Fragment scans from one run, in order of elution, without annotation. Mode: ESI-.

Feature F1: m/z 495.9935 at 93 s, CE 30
#1 217.9660,10000
#2 275.9774,4592
#3 362.0100,8540

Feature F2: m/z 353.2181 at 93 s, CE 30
#1 134.0367,861
#2 135.0447,8125
#3 179.0347,3450
#4 191.0558,10000

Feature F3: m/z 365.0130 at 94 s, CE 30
#1 108.0217,6836
#2 153.0195,9922
#3 210.9916,10000

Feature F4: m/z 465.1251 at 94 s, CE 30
#1 135.0449,2737
#2 167.0184,1514
#3 179.0358,5591
#4 191.0569,4922
#5 201.0157,4329
#6 375.0691,10000

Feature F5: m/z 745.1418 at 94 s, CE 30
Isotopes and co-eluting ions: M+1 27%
#1 391.0450,10000

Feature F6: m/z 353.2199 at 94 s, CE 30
#1 134.0369,810
#2 135.0447,8120
#3 179.0349,3281
#4 191.0559,10000

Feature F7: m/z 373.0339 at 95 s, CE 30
#1 149.0621,9194
#2 233.0452,10000
#3 237.0399,9302

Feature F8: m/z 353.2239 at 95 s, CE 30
#1 134.0369,867
#2 135.0447,7471
#3 179.0347,3440
#4 191.0560,10000

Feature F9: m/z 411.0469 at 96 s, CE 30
#1 157.0244,1492
#2 201.0168,10000
#3 375.0681,8398

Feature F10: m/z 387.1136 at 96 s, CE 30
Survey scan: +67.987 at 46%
#1 179.6314,10000

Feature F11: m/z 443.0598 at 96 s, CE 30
#1 135.0443,4653
#2 179.0325,4077
#3 191.0556,8228
#4 201.0170,10000
#5 375.0699,8779

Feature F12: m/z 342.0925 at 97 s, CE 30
#1 134.0354,5088
#2 162.0278,10000

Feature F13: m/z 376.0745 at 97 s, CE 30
#1 136.0480,5620
#2 185.0621,3521
#3 201.0165,9365
#4 202.0208,10000

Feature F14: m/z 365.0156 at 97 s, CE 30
#1 120.9951,9814
#2 210.9912,10000

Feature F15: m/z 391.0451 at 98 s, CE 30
#1 216.9909,10000

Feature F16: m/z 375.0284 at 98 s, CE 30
#1 134.0373,1591
#2 135.0452,3105
#3 149.0598,1743
#4 157.0254,3091
#5 161.0235,1075
#6 179.0353,2686
#7 201.0165,10000

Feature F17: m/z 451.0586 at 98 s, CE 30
#1 191.0543,10000

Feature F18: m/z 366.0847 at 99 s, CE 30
#1 160.0384,10000

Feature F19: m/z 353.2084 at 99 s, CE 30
#1 134.0371,795
#2 135.0448,9448
#3 161.0238,608
#4 179.0347,4001
#5 191.0558,10000

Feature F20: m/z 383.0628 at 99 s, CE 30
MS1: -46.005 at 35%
#1 147.5559,5737
#2 237.0396,10000

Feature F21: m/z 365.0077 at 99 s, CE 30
#1 120.9963,10000
#2 210.9893,5596

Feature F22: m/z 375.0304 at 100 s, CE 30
#1 134.0378,1807
#2 135.0432,3977
#3 137.0222,1410
#4 149.0611,1626
#5 157.0268,3206
#6 161.0265,2397
#7 179.0333,5977
#8 188.9295,831
#9 199.9549,1096
#10 201.0167,10000

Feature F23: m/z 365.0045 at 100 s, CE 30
#1 119.0513,10000
#2 120.9956,8867

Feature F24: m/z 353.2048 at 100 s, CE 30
#1 127.0396,473
#2 134.0370,930
#3 135.0448,7715
#4 161.0244,440
#5 179.0347,3794
#6 191.0558,10000
#7 191.1377,441

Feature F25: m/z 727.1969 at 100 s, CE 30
#1 175.0228,10000

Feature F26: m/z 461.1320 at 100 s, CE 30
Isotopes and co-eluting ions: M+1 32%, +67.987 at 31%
#1 167.0350,10000

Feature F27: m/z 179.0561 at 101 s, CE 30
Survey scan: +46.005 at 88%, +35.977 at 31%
#1 105.3157,10000

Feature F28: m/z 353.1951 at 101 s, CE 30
#1 127.0397,417
#2 134.0370,831
#3 135.0444,7139
#4 179.0349,2983
#5 191.0558,10000

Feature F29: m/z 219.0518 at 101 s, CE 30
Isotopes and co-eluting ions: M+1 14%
#1 111.0078,10000
#2 126.3846,8032

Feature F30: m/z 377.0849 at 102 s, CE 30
#1 179.0351,10000
#2 341.8243,3706

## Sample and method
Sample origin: Ipomoea batatas
Instrument: Shimadzu LCMS-9030
Material: leaves
Extract: 80% methanol
Strain: Blesbok
Method: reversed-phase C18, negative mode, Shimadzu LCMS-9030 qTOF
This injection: chromatography: Reversed phase; Shim pack Velox C18 (100 x 2.1 mm, 2.7 um)
Title: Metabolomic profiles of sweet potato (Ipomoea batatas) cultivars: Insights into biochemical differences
